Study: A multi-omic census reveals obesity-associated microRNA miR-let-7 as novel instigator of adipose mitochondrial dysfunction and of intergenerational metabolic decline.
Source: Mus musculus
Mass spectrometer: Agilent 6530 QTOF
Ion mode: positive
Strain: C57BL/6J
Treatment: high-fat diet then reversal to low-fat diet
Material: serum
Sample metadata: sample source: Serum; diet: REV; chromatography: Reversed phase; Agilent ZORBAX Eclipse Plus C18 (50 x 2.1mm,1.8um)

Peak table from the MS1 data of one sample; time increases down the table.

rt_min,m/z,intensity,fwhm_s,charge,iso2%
3.82,365.155,2.6e3,2,3,-
3.82,423.084,7.8e2,2,-,-
3.82,190.106,7.7e2,2,-,-
3.82,340.197,4.1e3,2,-,-
3.82,356.228,3.2e3,2,1,-
3.82,539.249,1.7e3,1,2,-
3.82,359.836,1.1e3,2,-,-
3.82,142.960,9.2e2,8,-,-
3.82,437.162,9.0e2,2,-,-
3.82,139.963,8.3e2,6,-,-
3.82,542.261,7.9e2,2,-,-
3.83,355.173,1.4e3,2,-,-
3.83,146.116,1.4e3,2,-,-
3.83,377.122,4.1e3,3,-,-
3.83,247.141,4.0e3,3,-,-
3.83,399.103,1.5e3,1,-,-
3.83,68.994,1.2e3,12,-,-
3.83,333.114,7.1e2,3,-,-
3.84,419.321,7.6e2,4,-,-
3.84,123.055,7.1e2,2,-,-
3.84,272.170,1.2e3,4,-,-
3.84,480.218,9.8e2,2,-,-
3.84,261.140,9.3e2,2,-,-
3.84,113.964,7.8e2,9,-,-
3.84,102.078,7.1e2,3,-,-
3.85,405.197,2.7e3,2,-,-
3.85,229.105,1.5e3,2,-,-
3.85,130.048,8.3e2,4,-,-
3.85,172.956,1.2e3,7,-,-
3.85,502.235,8.4e2,2,-,-
3.86,106.086,2.3e3,5,-,-
3.86,351.702,1.2e3,1,-,-
3.86,182.081,1.0e3,2,-,-
3.86,246.099,7.3e2,1,-,-
3.87,100.156,4.0e3,6,-,-
3.87,136.050,1.8e3,4,-,-
3.87,264.126,1.3e3,1,-,-
3.87,194.119,1.1e3,4,-,-
3.87,224.128,8.2e2,3,-,-
3.87,275.108,7.2e2,3,-,-
